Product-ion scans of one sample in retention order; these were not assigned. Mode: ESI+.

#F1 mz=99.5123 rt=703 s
strong (>30%): 87.990 88.004 97.009
medium (5-30%): 92.947 97.078

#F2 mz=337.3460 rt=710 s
strong (>30%): 97.100 337.344
medium (5-30%): 85.105 95.083 109.099 135.975 151.146 195.120 226.217 267.209

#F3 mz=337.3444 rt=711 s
strong (>30%): 337.348
medium (5-30%): 95.093 137.135 157.995 177.015 213.257 262.899 279.087 290.813 292.842

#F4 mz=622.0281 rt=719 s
strong (>30%): 619.367 622.031
medium (5-30%): 205.106 227.924 264.295 410.249 477.989 538.643 618.775 620.373

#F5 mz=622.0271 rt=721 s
strong (>30%): 622.031
medium (5-30%): 267.264 365.256 446.728 450.735 540.003 573.368 605.514 619.362 620.367

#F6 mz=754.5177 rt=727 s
strong (>30%): 87.045 733.492 754.529
medium (5-30%): 198.975 200.125 229.146 258.160 733.993 734.492 752.021

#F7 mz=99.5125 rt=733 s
strong (>30%): 88.005 97.010
medium (5-30%): 92.063

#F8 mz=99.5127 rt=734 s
strong (>30%): 97.010
medium (5-30%): 84.992 92.947 97.029

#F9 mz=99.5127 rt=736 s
strong (>30%): 97.010
medium (5-30%): 74.938 88.003

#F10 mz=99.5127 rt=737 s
strong (>30%): 97.010
medium (5-30%): 88.002 98.007

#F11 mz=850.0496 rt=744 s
strong (>30%): 808.004 850.056
medium (5-30%): 675.990 807.912 809.016 843.945 845.591 846.087 846.605 847.551

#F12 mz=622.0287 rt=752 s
strong (>30%): 619.367 622.029
medium (5-30%): 198.090 346.797 540.009 574.374 618.439 618.638 619.495 620.367

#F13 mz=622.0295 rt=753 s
strong (>30%): 619.363 622.028
medium (5-30%): 195.120 203.127 234.186 247.939 363.411 475.990 573.352 620.363

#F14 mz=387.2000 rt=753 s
strong (>30%): 385.256 387.204
medium (5-30%): 82.946 283.155 340.357 341.188 342.775 343.767 364.198 385.301

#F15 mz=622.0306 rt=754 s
strong (>30%): 619.369 622.025
medium (5-30%): 190.903 344.311 475.989 477.991 573.373 581.419 602.420 620.377

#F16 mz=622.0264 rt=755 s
strong (>30%): 619.365 622.025
medium (5-30%): 391.989 477.985 496.997 515.321 540.010 581.357 619.430 620.366

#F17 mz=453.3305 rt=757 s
strong (>30%): 187.036 453.331
medium (5-30%): 122.885 157.014 167.117 225.054 299.259 311.010 329.328 359.189

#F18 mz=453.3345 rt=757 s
strong (>30%): 187.035 453.330
medium (5-30%): 131.000 284.827 390.774 423.757 442.711 443.339 451.155 451.354

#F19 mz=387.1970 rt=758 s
strong (>30%): 385.256 387.198
medium (5-30%): 82.943 133.953 140.955 149.019 212.206 301.121 341.195 385.190

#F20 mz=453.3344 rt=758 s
strong (>30%): 187.036 453.331
medium (5-30%): 117.962 159.116 182.895 237.114 286.174 318.034 389.804 414.216

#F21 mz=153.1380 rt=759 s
strong (>30%): 153.140
medium (5-30%): 125.083 133.972 135.030 137.078

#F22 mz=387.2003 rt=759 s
strong (>30%): 387.198
medium (5-30%): 95.015 256.105 267.231 328.095 339.343 341.171 363.838 384.722 385.260

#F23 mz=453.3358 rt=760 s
strong (>30%): 187.035 453.331
medium (5-30%): 77.007 90.979 119.088 144.984 188.038 280.165 336.962 400.156

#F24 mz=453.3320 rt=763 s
strong (>30%): 187.037 453.333
medium (5-30%): 188.046 205.046 388.787
weak (<5%): 217.147 284.908 286.255 328.211 363.260

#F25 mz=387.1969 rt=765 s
strong (>30%): 385.254 387.202
medium (5-30%): 210.193 243.082 282.111 341.197 366.035 372.296 385.211 385.306

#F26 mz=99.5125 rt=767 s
strong (>30%): 97.009
medium (5-30%): 87.967 88.000 98.006

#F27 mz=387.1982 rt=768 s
strong (>30%): 385.256 387.199
medium (5-30%): 80.949 218.843 257.952 291.942 339.349 341.194 342.774 381.820

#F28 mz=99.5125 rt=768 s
strong (>30%): 97.011
medium (5-30%): 74.938 88.018

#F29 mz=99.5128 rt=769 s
strong (>30%): 88.999 97.009 98.008
medium (5-30%): 74.937

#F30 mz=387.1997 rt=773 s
strong (>30%): 385.266 385.344 387.198
medium (5-30%): 97.066 109.063 113.061 132.989 200.996 385.211 385.312

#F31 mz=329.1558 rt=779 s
strong (>30%): 329.156
medium (5-30%): 109.099 116.979 213.211 245.885 263.888 281.899 290.155 307.691 327.199

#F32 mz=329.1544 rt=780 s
strong (>30%): 281.896 329.157
medium (5-30%): 96.083 135.990 212.889 217.878 240.872 263.885 280.907 305.054

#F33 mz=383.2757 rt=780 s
strong (>30%): 383.277
medium (5-30%): 87.047 111.116 183.171 203.135 321.308 336.704 341.188 381.127 381.181

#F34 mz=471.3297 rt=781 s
strong (>30%): 471.332
medium (5-30%): 80.950 95.012 176.988 359.205 391.414 416.980 451.142 469.105 469.290

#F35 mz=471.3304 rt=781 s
strong (>30%): 471.330
medium (5-30%): 97.104 104.988 135.079 137.132 146.913 179.049 191.175 299.264 468.319

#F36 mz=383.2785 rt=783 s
strong (>30%): 383.276
medium (5-30%): 174.013 253.104 259.249 327.275 329.141 338.347 339.351 339.842 381.270

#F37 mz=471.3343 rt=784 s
strong (>30%): 104.993 471.339
medium (5-30%): 121.012 155.107 171.006 250.990 397.420 411.317 426.000 457.889

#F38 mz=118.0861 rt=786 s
strong (>30%): 118.085
medium (5-30%): 117.959
weak (<5%): 116.960 116.972

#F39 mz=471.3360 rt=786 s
strong (>30%): 471.332
medium (5-30%): 80.948 151.078 182.015 190.904 453.952
weak (<5%): 115.964 243.102 325.096 442.812

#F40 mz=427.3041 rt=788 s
strong (>30%): 427.307
medium (5-30%): 82.949 208.909 229.195 283.868 331.251 349.261 355.803 425.217 425.281

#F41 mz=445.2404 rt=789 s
strong (>30%): 443.337 445.241
medium (5-30%): 80.946 95.078 146.993 189.133 221.139 399.229 400.225 423.717

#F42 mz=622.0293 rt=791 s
strong (>30%): 619.366 622.032
medium (5-30%): 175.135 200.102 247.926 389.250 539.997 554.879 619.261 620.377

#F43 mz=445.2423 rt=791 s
strong (>30%): 443.332 445.240
medium (5-30%): 111.121 140.071 399.235 414.129 443.287
weak (<5%): 135.111 296.054 365.800

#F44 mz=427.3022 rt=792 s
strong (>30%): 427.305
medium (5-30%): 123.081 148.944 149.095 166.995 311.311 359.233 384.908 425.086 425.288

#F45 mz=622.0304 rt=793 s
strong (>30%): 619.368 622.026
medium (5-30%): 227.817 311.211 527.368 540.006 619.143 619.421 619.477 620.365

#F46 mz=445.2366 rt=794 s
strong (>30%): 443.337 445.238
medium (5-30%): 83.090 135.000 302.106 397.156 399.228 425.174 442.318 443.304

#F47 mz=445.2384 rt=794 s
strong (>30%): 443.330 445.242
medium (5-30%): 190.900 277.940 341.197 399.229 403.169 424.178 443.211 443.283

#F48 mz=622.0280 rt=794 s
strong (>30%): 619.368 622.031
medium (5-30%): 267.183 285.942 310.312 540.014 573.362 619.440 619.996 620.367

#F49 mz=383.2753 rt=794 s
strong (>30%): 383.277
medium (5-30%): 87.046 107.981 177.115 216.915 269.266 297.257 313.932 338.347 340.358

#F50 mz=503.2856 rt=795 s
strong (>30%): 503.282
medium (5-30%): 141.075 201.004 283.262 337.177 443.329 457.315 501.329 501.362 501.410

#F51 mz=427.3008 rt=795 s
strong (>30%): 427.304
medium (5-30%): 90.977 151.077 242.281 267.174 343.157 369.849 401.969 409.232 425.286

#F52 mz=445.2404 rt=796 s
strong (>30%): 443.334 445.241
medium (5-30%): 184.073 217.197 310.127 316.117 399.236 401.272 443.105 443.303

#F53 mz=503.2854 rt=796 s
strong (>30%): 503.283
medium (5-30%): 185.077 202.094 247.197 311.356 439.054 458.276 501.300 501.337 501.437

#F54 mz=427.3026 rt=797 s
strong (>30%): 427.301
medium (5-30%): 90.976 165.093 258.902 345.815 424.105 425.195 425.284 425.326 425.364

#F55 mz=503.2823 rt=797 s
strong (>30%): 503.287
medium (5-30%): 83.081 142.833 168.072 193.157 263.242 457.268 489.386 500.205 501.324

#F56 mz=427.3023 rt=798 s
strong (>30%): 427.304
medium (5-30%): 81.035 90.978 205.127 282.275 340.781 413.256 425.283 425.329 425.400

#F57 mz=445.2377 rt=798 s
strong (>30%): 443.332 445.237
medium (5-30%): 203.024 212.928 237.226 286.182 309.173 334.969 409.160 443.253

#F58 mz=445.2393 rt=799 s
strong (>30%): 443.332 445.237
medium (5-30%): 162.906 203.180 299.119 319.281 327.014 387.314 407.217 443.263

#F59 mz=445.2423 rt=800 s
strong (>30%): 445.239
medium (5-30%): 97.100 210.090 290.151 316.992 399.246 426.102 443.243 443.301 443.331

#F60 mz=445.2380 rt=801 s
strong (>30%): 443.329 445.238
medium (5-30%): 107.009 163.024 201.024 248.890 302.178 399.242 443.240 443.297

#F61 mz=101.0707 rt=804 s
strong (>30%): 101.069
medium (5-30%): 98.002 99.001

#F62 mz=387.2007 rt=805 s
strong (>30%): 385.223 385.252
medium (5-30%): 81.068 117.979 156.138 167.094 207.037 224.038 338.329 341.193

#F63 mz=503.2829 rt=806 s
strong (>30%): 503.280
medium (5-30%): 101.069 280.269 315.887 399.233 409.111 457.275 458.027 501.316 501.419

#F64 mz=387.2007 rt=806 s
strong (>30%): 385.254 387.198
medium (5-30%): 150.146 246.953 283.156 341.174 348.993 385.130
weak (<5%): 195.087 333.213

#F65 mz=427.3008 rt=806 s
strong (>30%): 427.303
medium (5-30%): 160.011 165.093 226.951 284.818 368.985 425.204 425.239 425.282 425.320

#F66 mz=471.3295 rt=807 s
strong (>30%): 471.331
medium (5-30%): 301.182 469.301 469.335
weak (<5%): 161.131 205.011 352.804 354.967 469.199 469.264

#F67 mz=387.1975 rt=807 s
strong (>30%): 385.256 387.198
medium (5-30%): 323.002 341.185 367.112
weak (<5%): 87.071 182.894 200.059 339.347 384.276

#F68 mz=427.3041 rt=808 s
strong (>30%): 427.300
medium (5-30%): 119.956 179.983 381.832 425.222
weak (<5%): 165.076 262.942 272.035 425.400 425.447

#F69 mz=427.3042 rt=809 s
strong (>30%): 427.304
medium (5-30%): 151.151 188.072 222.081 258.929 288.857 378.319 391.740 425.228 425.280

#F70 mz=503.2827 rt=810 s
strong (>30%): 503.284
medium (5-30%): 80.949 126.099 172.109 336.012 403.188 421.062 444.320 501.310 501.336

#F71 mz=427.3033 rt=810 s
strong (>30%): 427.301
medium (5-30%): 95.087 101.074 183.057 215.065 266.962 361.823 377.757 409.293
weak (<5%): 375.125

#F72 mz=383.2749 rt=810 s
strong (>30%): 383.275
medium (5-30%): 158.086 179.107 213.086 240.984 274.789 301.288 321.309 338.339 363.201

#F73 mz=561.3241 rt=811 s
strong (>30%): 559.385 559.514 561.326
medium (5-30%): 282.279 310.308 327.333 474.905 515.321 559.231 559.286

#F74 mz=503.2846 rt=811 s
strong (>30%): 503.280
medium (5-30%): 443.331 501.317
weak (<5%): 189.135 191.181 201.015 231.101 239.235 279.156 365.146

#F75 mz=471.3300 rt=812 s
strong (>30%): 471.326
medium (5-30%): 101.070 131.087 138.909 148.999 175.061 252.160 335.168 343.769 469.309

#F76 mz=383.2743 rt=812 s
strong (>30%): 383.275
medium (5-30%): 87.043 181.088 234.160 264.120 283.149 288.272 338.346 381.140 381.268

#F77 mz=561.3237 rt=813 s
strong (>30%): 559.381 561.324
medium (5-30%): 282.280 308.131 310.314 508.540 558.415 559.239 559.524
weak (<5%): 327.349

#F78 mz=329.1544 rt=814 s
strong (>30%): 329.156
medium (5-30%): 227.049 253.911 262.893 263.893 264.888 267.164 281.900 314.285 327.272

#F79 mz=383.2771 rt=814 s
strong (>30%): 383.278
medium (5-30%): 87.042 100.074 177.002 292.249 338.346 340.282 341.193 346.081 381.306

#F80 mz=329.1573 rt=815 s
strong (>30%): 329.156
medium (5-30%): 90.979 158.963 235.903 254.239 258.888 263.893 264.885 281.881 281.901

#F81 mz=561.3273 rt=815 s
strong (>30%): 282.278 310.310 559.381 559.515 561.319
medium (5-30%): 327.337 457.293 515.308 516.334 558.506

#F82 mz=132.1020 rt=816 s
strong (>30%): 86.098 111.022 132.100
medium (5-30%): 88.004 98.008 101.013 109.017 115.964 120.001 120.025

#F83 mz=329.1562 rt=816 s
strong (>30%): 329.156
medium (5-30%): 118.966 225.109 261.878 262.892 263.886 282.903 286.912 296.187 325.145

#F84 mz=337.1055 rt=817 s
strong (>30%): 337.103
medium (5-30%): 125.132 127.127 165.926 190.901 198.189 263.168 293.996 321.315 332.796

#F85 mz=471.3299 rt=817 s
strong (>30%): 471.324
medium (5-30%): 152.997 171.010 468.843
weak (<5%): 171.032 201.069 231.096 244.271 403.326 447.001

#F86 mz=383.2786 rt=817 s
strong (>30%): 383.277
medium (5-30%): 81.070 116.994 136.079 153.128 248.144 321.228 338.337 343.218 381.320

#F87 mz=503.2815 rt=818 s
strong (>30%): 503.280
medium (5-30%): 156.989 227.257 264.269 337.241 341.195 443.824 457.279 500.335 501.330

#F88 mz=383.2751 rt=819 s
strong (>30%): 383.279
medium (5-30%): 111.038 133.979 153.048 201.023 319.340 338.340 381.170 381.267 381.301

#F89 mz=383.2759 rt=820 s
strong (>30%): 383.279
medium (5-30%): 95.084 122.918 215.075 216.928 254.106 315.762 351.328 381.193 381.312

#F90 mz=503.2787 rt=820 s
strong (>30%): 241.002 336.923 339.379 399.229 412.343 457.274 459.214 460.974 500.377 501.338

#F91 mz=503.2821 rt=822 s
strong (>30%): 503.280
medium (5-30%): 115.963 182.053 212.104 296.020 399.236 457.270 500.348 501.343 501.380

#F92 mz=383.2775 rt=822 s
strong (>30%): 383.278
medium (5-30%): 101.004 184.896 197.075 241.142 255.124 303.304 360.885 363.227 367.256

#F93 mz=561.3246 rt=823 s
strong (>30%): 282.281 559.385 559.517 561.327
medium (5-30%): 264.265 281.291 310.314 506.999 515.319 559.289

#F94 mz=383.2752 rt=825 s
strong (>30%): 383.276
medium (5-30%): 87.047 218.918 321.324 336.166 337.218 340.946 365.286 381.147
weak (<5%): 341.254

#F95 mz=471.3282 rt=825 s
strong (>30%): 471.329
medium (5-30%): 134.087 162.102 163.995 246.963 302.900 375.134 409.995 423.337 450.005

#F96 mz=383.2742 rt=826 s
strong (>30%): 383.275
medium (5-30%): 87.044 179.100 186.007 198.115 203.130 286.087 337.221 338.338 381.270

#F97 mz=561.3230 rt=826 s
strong (>30%): 559.379 559.521 561.323
medium (5-30%): 87.041 291.264 309.329 310.316 457.278 515.333 559.203

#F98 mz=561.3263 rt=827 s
strong (>30%): 559.382 559.525 561.325
medium (5-30%): 282.277 299.304 310.313 368.999 515.320 559.119 559.304

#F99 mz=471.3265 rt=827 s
strong (>30%): 471.333
medium (5-30%): 299.107 339.010 339.296
weak (<5%): 142.978 259.065 273.904 313.326 412.906 433.006

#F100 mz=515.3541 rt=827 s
strong (>30%): 515.356
medium (5-30%): 81.072 99.038 177.988 258.040 325.239 412.334 447.329 456.834 513.380

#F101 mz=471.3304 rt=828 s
strong (>30%): 471.333
medium (5-30%): 84.079 274.153 431.001 469.313
weak (<5%): 75.032 155.007 363.171 429.068 429.127

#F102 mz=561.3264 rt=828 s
strong (>30%): 559.381 559.516 561.330
medium (5-30%): 264.266 282.279 310.310 355.146 473.266 515.326 558.501

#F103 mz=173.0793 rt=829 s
strong (>30%): 173.076
medium (5-30%): 129.048 130.915 133.918

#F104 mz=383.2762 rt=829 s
strong (>30%): 383.277
medium (5-30%): 87.037 115.043 216.928 247.129 263.027 338.363 340.332 341.219 381.120

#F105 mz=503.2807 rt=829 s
strong (>30%): 503.280
medium (5-30%): 144.077 150.999 262.238 457.271 461.014 484.189 492.337 500.369 501.311

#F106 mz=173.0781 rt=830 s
strong (>30%): 173.078
medium (5-30%): 130.060 131.062 151.944

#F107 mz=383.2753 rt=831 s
strong (>30%): 383.277
medium (5-30%): 87.043 163.152 179.007 195.125 216.924 251.035 283.151 310.802 340.794

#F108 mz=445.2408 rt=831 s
strong (>30%): 443.329 445.242
medium (5-30%): 169.051 299.152 341.191 352.191 399.239 431.325 443.214 443.267

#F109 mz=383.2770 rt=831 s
strong (>30%): 383.277
medium (5-30%): 125.100 128.102 205.853 283.032 338.190 338.330 339.344 365.222 381.186

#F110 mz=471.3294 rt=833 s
strong (>30%): 471.329
medium (5-30%): 113.058 200.993 231.095 244.261 456.849
weak (<5%): 251.109 341.291 429.019 469.314

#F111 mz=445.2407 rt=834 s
strong (>30%): 445.241
medium (5-30%): 160.034 372.215 399.231 443.295 443.336
weak (<5%): 165.084 175.074 350.240 357.138

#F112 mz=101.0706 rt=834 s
strong (>30%): 101.070
medium (5-30%): 97.005 98.011

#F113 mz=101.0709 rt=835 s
strong (>30%): 101.070
medium (5-30%): 89.001 98.007

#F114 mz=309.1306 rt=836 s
strong (>30%): 309.131
medium (5-30%): 140.975 174.005 223.152 266.220 307.108
weak (<5%): 193.085 249.150 269.298 307.276

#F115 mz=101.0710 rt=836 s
strong (>30%): 101.070
medium (5-30%): 100.002 100.112
weak (<5%): 100.950

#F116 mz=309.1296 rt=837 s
strong (>30%): 309.130
medium (5-30%): 90.982 125.945 151.942 210.103 218.987 249.163 270.259 307.104 307.181

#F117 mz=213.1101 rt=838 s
strong (>30%): 213.109
medium (5-30%): 130.088 153.160 154.129
weak (<5%): 200.100

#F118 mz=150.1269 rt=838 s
strong (>30%): 150.128
medium (5-30%): 108.068 134.066 135.062
weak (<5%): 133.076

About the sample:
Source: Mus musculus
Mass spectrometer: maXis
Material: feces
Data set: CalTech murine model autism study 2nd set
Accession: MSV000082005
